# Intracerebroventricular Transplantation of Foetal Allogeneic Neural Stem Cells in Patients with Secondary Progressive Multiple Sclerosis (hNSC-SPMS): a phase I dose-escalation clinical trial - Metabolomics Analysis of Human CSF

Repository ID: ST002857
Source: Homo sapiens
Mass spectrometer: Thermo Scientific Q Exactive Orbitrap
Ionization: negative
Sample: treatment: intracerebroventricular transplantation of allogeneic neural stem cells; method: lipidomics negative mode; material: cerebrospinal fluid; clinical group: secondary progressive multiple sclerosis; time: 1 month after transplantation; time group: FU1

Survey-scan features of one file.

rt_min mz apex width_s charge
2.00 244.9973 6.4e4 4 -
2.00 208.9753 6.0e4 4 -
2.00 595.1010 5.6e4 4 -
2.00 379.0007 5.5e4 4 -
2.00 389.2899 4.7e4 5 -
2.00 154.9462 4.5e4 4 -
2.00 387.0975 4.4e4 6 -
2.00 279.1637 4.1e4 7 -
2.00 505.0174 3.6e4 4 -
2.00 232.9244 3.6e4 3 -
2.00 479.1084 3.4e4 3 -
2.00 527.0202 3.3e4 2 -
2.00 581.0489 3.2e4 3 -
2.00 579.0703 3.1e4 3 -
2.00 507.1391 3.0e4 3 -
2.00 493.1239 2.6e4 3 -
2.00 507.0308 2.0e4 3 -
2.00 374.9923 1.9e4 39 -
2.00 310.1776 1.8e4 16 -
2.00 287.9944 1.5e4 11 -
2.01 471.0661 8.3e4 4 1
2.01 454.0686 6.3e4 4 1
2.01 509.0638 5.4e4 3 -
2.01 745.1387 4.4e4 4 -
2.01 531.0457 4.3e4 3 -
2.01 506.0153 4.1e4 2 -
2.01 287.0446 4.0e4 4 -
2.01 419.0505 4.0e4 4 -
2.01 447.0817 3.8e4 7 -
2.01 457.0641 3.7e4 3 -
2.01 228.9659 2.8e4 5 -
2.01 507.0138 2.5e4 6 -
2.01 284.9917 2.3e4 5 -
2.01 388.8610 1.8e4 4 -
2.01 519.1030 1.7e4 5 -
2.01 458.0979 1.4e4 3 -
2.01 135.0471 1.1e5 7 -
2.01 301.0404 8.1e4 6 -
2.01 159.9449 7.9e4 7 -
2.01 173.0242 6.3e4 4 -
2.01 313.6558 6.3e4 4 -
2.01 179.9042 5.8e4 6 -
2.01 297.5803 5.5e4 3 -
2.01 148.8207 3.3e4 4 -
2.01 353.2005 3.0e4 6 -
2.01 360.0838 3.0e4 3 -
2.01 488.1081 2.5e4 5 -
2.01 189.1025 2.2e4 41 -
2.01 288.1817 2.1e4 14 -
2.01 524.0615 1.9e4 2 -
2.01 158.8579 1.9e4 4 -
2.01 183.1018 1.1e4 4 -
2.01 178.5023 1.1e4 3 -
2.02 397.0661 4.2e4 5 -
2.02 198.1129 3.3e4 56 -
2.02 165.1024 3.0e4 106 -
2.02 237.1241 2.4e4 41 -
2.02 429.0187 2.1e4 7 -
2.02 284.1699 2.1e4 12 -
2.02 351.0521 2.1e4 5 -
2.02 150.0549 2.0e4 33 -
2.02 281.1510 1.8e4 39 -
2.02 322.1776 1.6e4 6 -
2.02 377.0213 1.6e4 6 -
2.02 241.1192 1.6e4 7 -
2.02 208.9498 1.4e4 4 -
2.02 231.1136 1.1e4 4 -
2.03 312.4985 5.5e4 6 -
2.03 296.5112 4.6e4 7 -
2.03 367.2125 3.8e4 5 -
2.03 221.1543 3.4e4 7 -
2.03 137.0263 3.3e4 7 -
2.03 281.0154 2.6e4 3 -
2.03 231.1346 2.0e4 40 -
2.03 200.1286 1.6e4 10 -
2.03 376.0241 1.5e4 5 -
2.03 595.1214 1.5e4 31 -
2.04 430.0169 4.2e4 6 -
2.04 317.0798 2.7e4 6 -
2.04 524.1352 1.8e4 10 -
2.04 238.9896 1.6e4 9 -
2.04 223.0818 1.5e4 5 -
2.04 192.0771 1.3e4 7 -
2.04 166.9928 2.1e4 33 -
2.05 292.2035 1.6e4 5 -
2.05 281.9799 1.1e4 2 -
2.06 233.1293 2.1e4 16 -
2.06 301.0482 2.1e4 11 -
2.06 198.1241 2.0e4 39 -
2.06 247.1702 1.9e4 6 -
2.06 180.0771 1.3e4 7 -
2.07 701.3333 1.7e4 3 -
2.07 226.1195 1.4e4 5 -
2.07 378.9840 1.4e4 5 -
2.07 216.1138 1.3e4 4 -
2.07 126.0548 1.1e4 8 -
2.07 229.1441 1.1e4 6 -
2.08 291.2003 8.0e4 8 -
2.08 329.0735 1.9e4 6 -
2.08 270.2157 1.7e4 8 -
2.08 257.2396 1.4e4 6 -
2.08 173.1175 1.3e4 5 -
2.08 284.9743 1.2e4 3 -
2.08 238.1198 1.1e4 3 -
2.09 140.0706 9.2e4 40 -
2.09 228.2047 6.9e4 11 -
2.09 250.1196 1.6e4 9 -
2.09 140.0818 1.5e4 5 -
2.09 217.0753 1.3e4 5 -
2.09 177.0773 1.2e4 4 -
2.09 231.1248 1.1e4 4 -
2.09 301.1669 1.7e4 9 -
2.09 133.0395 1.0e4 3 -
2.10 238.1447 1.7e4 5 -
2.10 217.1089 1.5e4 10 -
2.10 226.1081 1.4e4 5 -
2.10 283.2282 1.3e4 7 -
2.10 156.0656 1.2e4 8 -
2.10 393.9630 1.2e4 5 -
2.10 198.0765 1.0e4 3 -
2.10 285.0264 9.4e3 5 -
2.11 554.3468 3.2e4 4 -
2.11 315.0217 1.9e4 11 -
2.11 277.1559 1.3e4 9 -
2.11 272.1506 1.1e4 9 -
2.11 473.2829 3.8e4 3 -
2.11 259.1192 3.6e4 4 -
2.11 526.2525 1.6e4 9 -
2.11 178.0866 1.2e4 4 -
2.12 329.0215 1.1e4 5 -
2.12 295.2283 1.0e4 3 -
2.13 327.0942 2.7e4 5 -
2.13 573.0904 1.6e4 3 -
2.13 317.9766 1.3e4 7 -
2.13 194.9811 1.3e4 4 -
2.13 264.1355 1.2e4 6 -
2.13 179.1182 1.1e4 3 -
2.14 600.1097 2.0e4 4 -
2.14 144.0655 1.5e4 5 -
2.14 263.1403 1.1e4 4 -
2.15 293.1797 5.7e4 5 1
2.15 238.1559 1.5e4 8 -
2.15 199.1082 1.4e4 8 -
2.15 580.3622 2.2e4 4 -
2.15 191.0931 1.5e4 7 -
2.15 310.1777 1.1e4 4 -
2.15 208.0974 1.1e4 4 -
2.16 164.8207 3.4e4 3 -
2.16 165.0658 3.1e4 9 -
2.16 213.1240 2.1e4 10 -
2.16 194.1180 2.0e4 10 -
2.16 388.2845 1.9e4 6 -
2.16 303.1818 1.5e4 3 -
2.16 317.1972 1.3e4 2 -
2.16 567.2960 1.3e4 4 -
2.18 662.0560 2.5e4 3 -
2.18 150.0549 1.7e4 9 -
2.18 179.0930 1.2e4 6 -
2.18 240.1605 1.1e4 4 -
2.18 331.0527 9.4e4 4 -
2.18 439.0685 5.6e4 2 -
2.18 407.0864 5.3e4 5 -
2.18 313.0431 4.8e4 3 -
2.18 635.0373 3.9e4 3 -
2.18 441.0659 3.2e4 2 -
2.18 333.1383 2.8e4 8 -
2.18 289.1663 2.4e4 3 -
2.18 149.0596 1.9e4 5 -
2.18 253.0752 1.6e4 10 -
2.18 214.1890 1.5e4 6 -
2.18 249.1356 1.3e4 4 -
2.20 305.2157 6.5e4 8 -
2.20 525.0413 2.3e4 4 -
2.20 375.1812 2.2e4 4 -
2.21 213.1492 4.6e4 10 -
2.21 188.1286 3.8e4 66 -
2.21 527.0202 3.4e4 7 -
2.21 464.0591 3.4e4 3 -
2.21 407.2655 3.2e4 5 -
2.21 242.2206 3.1e4 15 -
2.21 196.1082 2.8e4 4 -
2.21 466.1120 2.8e4 5 -
2.21 185.0924 2.2e4 12 -
2.22 321.0624 1.0e5 3 -
2.22 213.1854 9.7e4 40 -
2.22 228.9658 9.4e4 5 -
2.22 221.0486 9.0e4 3 -
2.22 335.5699 8.9e4 3 -
2.22 223.6770 8.7e4 5 -
2.22 355.9987 8.3e4 3 -
2.22 356.9969 5.3e4 4 -
2.22 224.6718 5.3e4 5 -
2.22 355.0009 5.2e4 3 -
2.22 203.0291 5.1e4 5 -
2.22 526.0907 5.0e4 3 -
2.22 242.0384 4.9e4 7 -
2.22 235.9787 4.8e4 12 -
2.22 177.1025 4.0e4 16 -
2.22 143.1067 3.6e4 4 -
2.22 524.1122 3.5e4 4 -
2.22 425.0697 3.3e4 14 -
2.22 435.0668 3.0e4 4 -
2.22 265.1558 3.0e4 5 -
2.22 375.0963 3.0e4 7 -
2.22 287.9944 2.9e4 6 -
2.22 388.0617 2.7e4 4 -
2.22 148.0506 2.0e4 12 -
2.22 126.9037 1.8e4 39 -
2.23 432.0332 9.5e4 9 -
2.23 499.0717 9.0e4 5 -
2.23 507.1213 8.0e4 10 1
2.23 378.0035 6.0e4 8 -
2.23 395.0685 4.7e4 4 -
2.23 139.0865 4.3e4 10 -
2.23 345.0336 3.5e4 19 -
2.23 451.0245 3.3e4 7 -
2.23 190.9853 2.7e4 7 -
2.23 219.0072 2.1e4 11 -
2.24 202.0290 8.5e4 9 -
2.24 501.0694 5.0e4 12 -
2.24 271.0131 4.4e4 6 -
2.24 284.9745 3.3e4 11 -
2.24 175.0869 3.3e4 8 -
2.24 389.2711 3.1e4 4 -
2.24 435.0086 2.4e4 5 -
2.25 595.1012 7.0e4 7 1
2.25 433.0297 6.1e4 6 -
2.25 655.0692 4.2e4 6 -
2.25 303.0027 3.2e4 9 -
2.25 464.0954 2.9e4 2 -
2.25 194.0928 2.7e4 9 -
2.25 267.1714 2.3e4 2 -
2.25 166.9928 2.1e4 3 -
2.26 333.2282 3.0e4 3 -
2.26 164.8208 8.7e4 4 -
2.26 269.1510 6.8e4 92 -
2.26 279.2330 5.2e4 3 -
2.26 210.1242 3.3e4 3 -
2.26 221.1542 2.4e4 3 -
2.26 174.9915 1.9e4 2 -
2.27 299.2592 7.9e4 15 -
2.27 299.0077 3.0e4 2 -
2.27 197.0927 2.8e4 9 -
2.27 127.0500 1.5e4 3 -
2.27 450.0618 5.2e4 8 -
2.27 168.0656 1.9e4 6 -
2.27 301.0406 1.6e4 2 -
2.28 523.1348 4.8e4 52 -
2.28 179.0556 3.8e4 6 -
2.28 161.0710 2.7e4 9 -
2.28 212.1033 2.6e4 3 -
2.28 233.1292 2.4e4 2 -
2.28 239.2010 1.8e4 5 -
2.28 142.0191 1.6e4 13 -
2.29 509.0826 8.8e4 4 -
2.29 253.1556 2.8e4 3 -
2.29 509.0271 2.7e4 3 -
2.29 265.1558 2.3e4 3 -
2.29 271.2281 1.9e4 3 -
2.29 174.0663 1.8e4 4 -
2.30 297.2436 1.0e5 28 -
2.30 391.0200 7.8e4 4 -
2.30 493.0690 5.6e4 4 -
2.30 231.1430 1.8e4 4 -
2.30 207.0872 6.4e4 6 -
2.30 425.0697 5.8e4 2 -
2.30 179.0192 5.0e4 4 -
2.30 182.0816 4.7e4 18 -
2.30 473.0627 4.4e4 10 -
2.30 211.0458 3.8e4 7 -
2.30 195.0144 3.7e4 12 -
2.30 508.0304 3.6e4 15 -
2.30 519.1035 3.5e4 9 -
2.30 297.1533 3.5e4 4 -
2.30 126.9037 2.7e4 10 -
2.30 248.0312 2.2e4 5 -
2.31 247.0311 1.1e5 3 -
2.31 152.9670 1.0e5 5 -
2.31 147.0292 4.7e4 6 -
2.31 133.9847 4.6e4 4 -
2.31 281.9800 3.9e4 5 -
2.31 224.1285 3.2e4 9 -
2.31 448.1183 3.0e4 5 -
2.31 170.0813 2.8e4 22 -
2.31 158.0812 2.8e4 18 -
2.31 136.9720 2.0e4 5 -
2.32 193.0350 8.1e4 4 -
2.32 169.0336 6.4e4 4 -
2.32 153.0021 5.6e4 3 -
2.32 280.9819 4.9e4 11 -
2.32 504.0360 4.5e4 3 -
2.32 286.1664 4.2e4 58 -
2.33 225.0613 8.9e4 6 -
2.33 432.3050 7.3e4 11 -
2.33 203.0289 4.9e4 7 -
2.33 436.2057 4.9e4 20 -
2.33 219.1134 3.3e4 7 -
2.33 376.0242 3.1e4 15 -
2.33 455.0488 2.7e4 9 -
2.34 581.0489 1.2e5 8 -
2.34 429.0466 9.1e4 6 -
2.34 579.0705 8.9e4 5 1
2.34 244.9974 8.3e4 5 -
2.34 507.1391 7.3e4 4 -
2.34 359.0476 7.3e4 9 -
2.34 287.0446 7.1e4 4 -
2.34 506.0153 6.2e4 5 -
2.34 488.1084 6.2e4 6 -
2.34 505.0179 6.2e4 5 -
2.34 454.0693 6.2e4 8 1
2.34 583.0479 5.6e4 4 -
2.34 284.2676 5.6e4 15 -
2.34 154.9463 5.1e4 6 -
2.34 598.0817 4.9e4 9 -
2.34 388.8619 4.4e4 4 -
2.34 463.3279 4.3e4 6 -
2.34 491.0902 4.2e4 3 -
2.34 284.9918 4.1e4 6 -
2.34 282.9861 3.4e4 5 -
2.34 151.9872 3.4e4 6 -
2.34 507.0484 2.8e4 6 -
2.34 234.1248 2.7e4 6 -
2.34 237.0437 2.5e4 5 -
2.35 164.8206 8.8e4 6 -
2.35 511.0071 8.7e4 4 -
2.35 305.9640 8.4e4 5 -
2.35 208.9754 8.3e4 6 -
2.35 148.8201 7.6e4 3 -
2.35 731.0666 6.2e4 4 -
2.35 479.1086 6.0e4 6 -
2.35 274.9719 5.8e4 4 -
2.35 473.1091 5.5e4 8 -
2.35 418.9590 5.4e4 3 -
2.35 306.9613 5.2e4 4 -
2.35 823.1160 4.8e4 4 -
2.35 623.1258 4.6e4 4 -
2.35 565.0180 4.2e4 7 -
2.35 507.0139 3.4e4 9 -
2.35 804.1074 2.8e4 4 -
2.37 457.0642 6.9e4 8 -
2.37 490.9996 5.4e4 6 -
2.37 655.0680 4.3e4 3 -
2.37 594.1228 4.2e4 13 -
2.37 554.3462 3.2e4 8 -
2.37 659.0268 3.2e4 4 -
2.37 327.0942 3.0e4 4 -
2.37 301.1670 2.4e4 5 -
2.37 397.2450 6.4e4 3 -
2.37 493.1240 5.1e4 5 -
2.37 438.0798 4.7e4 7 -
2.37 270.1819 2.4e4 2 -
2.37 761.1488 2.3e4 4 -
2.38 655.4212 6.0e4 6 -
2.39 226.1443 4.2e4 53 -
2.39 388.8662 2.2e4 3 -
2.40 685.1158 6.6e4 7 -
2.40 388.2844 5.3e4 8 -
2.42 430.0175 1.0e5 6 1
2.42 473.2826 9.1e4 4 -
2.42 429.0192 8.0e4 4 -
2.42 203.0289 5.4e4 4 -
2.42 283.9945 4.8e4 11 -
2.42 467.2869 4.7e4 14 -
2.42 152.0706 3.4e4 70 -
2.42 137.0263 3.1e4 3 -
2.43 598.1305 1.0e5 7 1
2.43 575.1067 8.3e4 5 -
2.43 358.9934 6.3e4 6 -
2.43 153.0659 4.3e4 6 -
2.43 173.0244 4.2e4 3 -
2.43 313.6566 3.9e4 3 -
2.43 192.9805 3.7e4 6 -
2.43 171.1130 3.3e4 62 -
2.44 662.0559 1.1e5 8 -
2.44 261.0417 1.0e5 14 -
2.46 140.0706 1.2e5 14 -
2.46 135.0472 8.6e4 3 -
2.46 391.0193 5.8e4 4 -
2.46 197.1291 5.5e4 11 -
2.46 600.1089 4.4e4 4 -
2.46 527.0199 4.2e4 6 -
2.46 185.1176 3.6e4 12 -
2.46 164.0707 2.0e4 8 -
2.47 204.1141 3.3e4 10 -
2.47 321.0623 1.1e5 15 -
2.47 168.1020 4.5e4 8 -
2.47 211.0633 4.2e4 3 -
2.47 198.1129 3.5e4 4 -
2.48 228.1599 8.3e4 10 -
2.48 259.1188 7.1e4 3 -
2.48 302.0056 5.5e4 8 -
2.48 165.0660 2.4e4 3 -
2.49 170.1177 9.6e4 60 -
2.49 223.1447 9.4e4 59 -
2.49 211.1088 6.6e4 4 -
2.49 212.1288 4.8e4 20 -
2.49 225.1240 3.9e4 4 -
2.49 434.0118 3.9e4 17 -
2.49 157.0859 3.8e4 4 -
2.49 203.0287 3.6e4 3 -
